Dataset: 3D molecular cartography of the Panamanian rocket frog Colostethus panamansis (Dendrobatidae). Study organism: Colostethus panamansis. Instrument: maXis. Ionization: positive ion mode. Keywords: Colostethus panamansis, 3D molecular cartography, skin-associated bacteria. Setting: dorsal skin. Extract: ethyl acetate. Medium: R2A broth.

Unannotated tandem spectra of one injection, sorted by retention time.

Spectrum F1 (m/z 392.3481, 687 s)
<peaks>
236.182(277)
237.185(29)
250.201(114)
251.201(21)
264.215(85)
265.220(13)
375.328(12)
390.334(105)
392.348(1000)
</peaks>

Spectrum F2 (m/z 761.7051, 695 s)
<peaks>
390.334(140)
391.337(28)
392.348(1000)
393.351(236)
394.361(109)
</peaks>

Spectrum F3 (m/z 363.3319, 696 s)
<peaks>
95.091(22)
107.094(45)
109.107(24)
120.089(24)
149.149(65)
164.122(42)
164.158(25)
166.174(116)
167.179(22)
178.138(109)
179.138(41)
180.190(35)
184.186(46)
190.168(24)
212.184(120)
220.224(22)
234.207(122)
235.187(119)
236.192(32)
248.223(1000)
249.222(151)
249.273(24)
262.239(114)
263.242(37)
265.249(192)
276.258(22)
318.311(40)
346.306(121)
363.328(47)
</peaks>

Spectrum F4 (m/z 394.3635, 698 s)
<peaks>
236.185(6)
336.255(9)
392.350(102)
394.363(1000)
</peaks>

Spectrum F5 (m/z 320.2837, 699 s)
<peaks>
95.096(75)
107.092(112)
111.055(77)
138.099(53)
145.082(99)
148.122(65)
149.080(89)
153.146(63)
159.090(74)
171.053(86)
179.201(57)
188.115(69)
189.142(58)
190.070(59)
197.134(60)
199.071(73)
202.035(69)
209.097(59)
210.080(54)
235.171(53)
242.102(57)
249.124(61)
282.201(60)
288.217(60)
290.211(57)
293.188(55)
303.147(53)
305.273(82)
318.327(65)
320.282(1000)
</peaks>

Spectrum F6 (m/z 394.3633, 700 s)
<peaks>
111.127(6)
137.078(6)
139.050(6)
146.041(6)
169.111(6)
169.159(7)
176.991(5)
188.889(6)
193.107(7)
200.140(6)
208.149(6)
213.117(6)
221.079(5)
236.175(6)
237.189(7)
245.157(6)
250.204(5)
265.098(6)
285.246(5)
291.189(8)
297.133(5)
311.187(6)
328.162(9)
336.350(5)
350.162(8)
351.222(5)
353.148(6)
375.330(5)
376.338(6)
391.293(5)
391.340(7)
392.187(6)
392.345(110)
394.363(1000)
</peaks>

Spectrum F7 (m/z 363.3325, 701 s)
<peaks>
95.092(22)
109.073(25)
109.112(24)
121.111(22)
135.128(104)
149.144(21)
151.161(20)
152.156(97)
153.140(41)
165.140(20)
166.176(51)
192.155(105)
192.195(42)
193.137(82)
198.167(55)
207.159(23)
208.161(27)
220.189(1000)
221.192(114)
233.209(42)
234.205(870)
235.207(240)
237.216(192)
238.217(22)
239.229(23)
248.220(54)
251.234(193)
252.237(46)
269.068(21)
318.308(56)
319.126(20)
319.294(23)
345.318(27)
346.303(112)
347.298(32)
348.283(24)
</peaks>

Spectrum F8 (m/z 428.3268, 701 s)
<peaks>
132.112(22)
140.979(22)
153.018(25)
185.082(21)
186.141(22)
187.080(21)
213.092(27)
236.185(51)
239.110(22)
250.201(169)
264.218(95)
335.036(20)
346.338(41)
374.335(28)
381.273(23)
382.324(22)
390.329(68)
392.348(1000)
393.354(186)
394.366(33)
426.316(36)
</peaks>

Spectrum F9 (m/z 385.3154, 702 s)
<peaks>
97.107(82)
107.088(60)
109.078(80)
109.109(230)
121.115(72)
123.126(61)
125.108(62)
128.122(92)
131.094(80)
141.097(73)
147.127(55)
150.075(78)
163.164(59)
173.094(56)
193.152(55)
199.207(87)
236.139(77)
237.133(79)
237.172(61)
239.084(59)
253.124(57)
262.094(59)
262.131(61)
271.180(90)
321.308(77)
321.361(101)
322.159(98)
339.370(89)
342.093(60)
349.351(84)
350.339(111)
352.293(59)
369.173(61)
370.116(70)
383.310(112)
385.318(1000)
</peaks>

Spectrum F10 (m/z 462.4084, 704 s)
<peaks>
121.108(57)
125.031(27)
125.079(108)
126.084(30)
137.033(35)
153.136(32)
167.863(35)
181.148(135)
183.171(27)
185.106(36)
197.059(29)
209.147(1000)
210.147(171)
211.050(63)
211.163(50)
213.026(28)
219.166(32)
223.096(31)
226.063(44)
226.174(642)
227.046(130)
227.181(182)
228.184(44)
229.035(51)
231.149(34)
240.070(31)
271.157(32)
279.188(28)
300.096(27)
304.211(37)
322.782(30)
349.297(27)
363.200(30)
371.170(28)
384.387(34)
399.272(33)
</peaks>

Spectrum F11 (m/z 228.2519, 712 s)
<peaks>
95.095(19)
98.120(23)
102.100(113)
107.105(15)
109.113(17)
116.116(83)
123.065(24)
123.128(16)
130.076(22)
130.131(46)
144.153(15)
147.104(21)
152.163(21)
155.070(19)
157.101(21)
158.167(27)
160.100(30)
172.185(14)
173.143(16)
185.121(17)
187.128(16)
187.211(17)
212.059(17)
228.252(1000)
</peaks>

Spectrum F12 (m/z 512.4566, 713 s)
<peaks>
109.109(65)
120.091(112)
121.096(51)
133.097(170)
135.129(50)
136.073(53)
138.140(48)
167.097(57)
175.072(46)
175.100(106)
177.124(119)
194.142(99)
195.144(91)
197.097(49)
226.202(50)
227.152(47)
229.179(50)
231.168(71)
242.959(50)
246.178(51)
249.204(52)
255.277(46)
259.168(1000)
260.169(172)
261.165(58)
263.184(71)
267.143(49)
276.194(731)
277.197(237)
283.320(51)
300.331(55)
329.147(63)
363.403(47)
382.295(57)
393.329(53)
495.439(47)
</peaks>

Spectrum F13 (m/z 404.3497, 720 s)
<peaks>
95.092(26)
101.079(33)
118.059(26)
130.111(30)
135.134(24)
137.019(32)
154.078(25)
155.031(49)
171.031(41)
171.154(26)
172.114(26)
173.150(25)
179.199(25)
184.055(36)
189.040(27)
196.183(28)
199.129(38)
207.157(26)
215.117(25)
234.165(35)
237.075(31)
238.109(25)
255.185(31)
267.198(36)
276.198(94)
296.076(28)
302.141(35)
331.296(26)
344.267(26)
348.325(38)
361.240(36)
362.186(40)
389.265(43)
389.354(37)
402.317(46)
404.349(1000)
</peaks>

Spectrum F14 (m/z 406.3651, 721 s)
<peaks>
97.006(12)
98.104(14)
123.119(11)
133.113(9)
136.924(9)
139.066(11)
140.076(10)
153.021(14)
154.027(10)
155.034(27)
171.031(40)
171.153(23)
172.039(20)
184.120(10)
187.166(9)
188.057(10)
199.123(11)
222.179(15)
243.098(11)
249.144(12)
259.195(14)
261.143(9)
293.065(9)
303.220(9)
306.152(12)
337.017(12)
339.141(9)
346.272(12)
348.320(15)
359.239(9)
364.087(11)
369.319(9)
374.350(10)
375.338(12)
404.349(173)
406.366(1000)
</peaks>

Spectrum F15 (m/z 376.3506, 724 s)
<peaks>
374.350(1000)
374.439(23)
</peaks>

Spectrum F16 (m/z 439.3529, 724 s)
<peaks>
95.094(78)
101.072(66)
109.115(81)
123.100(74)
133.103(292)
135.091(84)
135.129(70)
150.106(146)
151.117(94)
164.123(122)
168.027(66)
169.201(70)
177.139(99)
178.139(142)
189.191(85)
192.162(119)
193.167(78)
207.193(86)
212.082(65)
221.199(76)
222.174(66)
237.139(78)
237.210(89)
239.182(235)
250.207(239)
280.223(476)
293.222(76)
305.154(76)
323.202(72)
374.348(89)
376.365(1000)
377.367(327)
378.363(70)
385.173(67)
396.307(78)
437.401(76)
</peaks>

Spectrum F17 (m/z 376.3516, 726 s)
<peaks>
374.363(1000)
</peaks>

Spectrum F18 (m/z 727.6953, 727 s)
<peaks>
372.345(37)
374.360(1000)
375.364(240)
376.376(415)
377.378(85)
</peaks>

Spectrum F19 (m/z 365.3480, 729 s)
<peaks>
138.114(21)
138.147(23)
152.129(36)
166.148(21)
180.167(27)
180.202(24)
194.221(38)
208.199(94)
209.208(30)
222.221(107)
250.252(21)
320.344(1000)
321.349(263)
322.353(26)
330.330(31)
348.344(696)
349.346(178)
</peaks>

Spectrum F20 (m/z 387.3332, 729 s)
<peaks>
105.083(520)
109.114(1000)
118.928(485)
121.083(822)
125.115(539)
142.019(438)
154.027(438)
155.008(650)
160.823(526)
162.917(420)
166.193(467)
178.154(438)
181.111(869)
186.126(396)
212.067(586)
215.151(402)
217.151(520)
222.148(639)
225.067(532)
226.120(456)
233.035(479)
241.053(402)
255.221(497)
272.125(450)
275.215(852)
302.155(396)
303.170(414)
310.091(515)
324.282(627)
333.317(621)
345.354(461)
368.178(420)
385.351(763)
</peaks>

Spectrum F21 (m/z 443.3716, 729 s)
<peaks>
115.057(114)
117.088(96)
123.097(125)
127.134(144)
146.118(210)
147.138(118)
156.897(103)
173.110(133)
181.138(95)
209.217(96)
213.117(108)
221.162(110)
267.174(179)
269.182(97)
275.249(101)
277.191(96)
279.150(114)
291.298(101)
295.212(107)
298.235(102)
307.334(99)
312.225(133)
319.355(95)
320.119(128)
335.347(126)
341.225(106)
351.288(115)
374.362(254)
376.374(1000)
377.380(150)
404.377(211)
405.374(151)
407.228(101)
426.408(108)
440.251(123)
441.392(231)
</peaks>

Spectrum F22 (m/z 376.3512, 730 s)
<peaks>
374.362(1000)
</peaks>

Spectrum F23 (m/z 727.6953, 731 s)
<peaks>
374.362(1000)
375.365(262)
376.377(334)
377.381(57)
</peaks>

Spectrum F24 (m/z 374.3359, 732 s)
<peaks>
374.364(1000)
</peaks>

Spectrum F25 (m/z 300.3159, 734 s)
<peaks>
95.099(63)
108.106(63)
109.118(141)
113.114(68)
133.086(92)
133.117(57)
135.137(74)
138.111(64)
145.114(76)
161.111(81)
175.174(128)
182.116(65)
185.116(57)
187.145(63)
192.214(59)
194.134(62)
198.139(55)
200.137(83)
240.177(56)
253.179(67)
282.325(775)
283.108(107)
283.262(67)
283.312(1000)
284.316(146)
298.099(77)
298.255(72)
298.278(57)
</peaks>

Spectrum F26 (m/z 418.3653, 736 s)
<peaks>
97.009(91)
107.102(129)
112.091(103)
124.137(79)
129.092(79)
137.118(101)
138.044(80)
139.060(87)
139.138(91)
147.139(167)
149.112(94)
154.071(87)
165.112(97)
167.101(97)
169.077(94)
169.119(112)
180.126(135)
186.081(82)
206.118(79)
217.090(95)
221.094(137)
227.172(118)
234.154(196)
236.179(208)
283.179(120)
285.157(79)
290.194(81)
291.190(97)
291.225(155)
324.291(80)
328.236(85)
336.285(341)
337.296(171)
356.364(81)
381.344(1000)
382.351(290)
</peaks>

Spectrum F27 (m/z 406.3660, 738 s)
<peaks>
99.061(332)
121.082(307)
124.101(381)
134.101(332)
137.029(483)
137.123(328)
139.129(328)
144.068(324)
156.043(320)
163.074(361)
167.097(766)
171.041(1000)
172.042(446)
180.146(320)
185.072(365)
195.123(324)
195.164(307)
203.112(373)
218.024(328)
219.144(655)
219.238(307)
222.195(320)
223.103(324)
224.161(619)
226.186(623)
233.147(315)
265.180(336)
293.164(348)
313.123(393)
316.248(365)
362.224(602)
364.269(344)
389.422(381)
400.364(410)
404.270(336)
404.373(434)
</peaks>

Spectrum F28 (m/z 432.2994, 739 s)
<peaks>
97.009(68)
97.111(74)
109.082(74)
112.094(66)
119.106(71)
153.136(67)
154.126(69)
156.100(57)
159.006(60)
161.086(69)
161.128(60)
182.161(96)
191.145(59)
202.120(63)
249.194(143)
258.125(58)
262.112(88)
273.119(66)
296.245(70)
303.132(59)
319.249(63)
333.094(60)
334.336(76)
370.244(102)
373.209(60)
374.362(1000)
375.270(63)
375.368(241)
376.376(107)
377.387(67)
388.244(134)
389.234(69)
389.268(114)
415.144(68)
417.345(58)
430.396(86)
</peaks>

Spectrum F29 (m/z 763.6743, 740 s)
<peaks>
374.362(1000)
375.366(205)
376.376(170)
377.380(25)
412.364(32)
</peaks>

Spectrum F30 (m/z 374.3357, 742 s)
<peaks>
97.119(468)
107.103(875)
109.119(1000)
110.110(298)
111.101(393)
111.132(302)
114.113(353)
119.102(336)
121.122(241)
124.142(271)
133.119(614)
135.141(603)
142.104(234)
149.079(332)
149.151(346)
150.166(427)
156.167(308)
161.157(370)
163.173(254)
164.169(241)
165.147(285)
175.172(576)
177.188(353)
198.212(258)
207.069(319)
207.149(380)
210.086(244)
214.142(288)
219.015(281)
219.240(281)
221.227(475)
249.140(281)
255.225(258)
318.362(258)
319.348(854)
359.239(237)
</peaks>
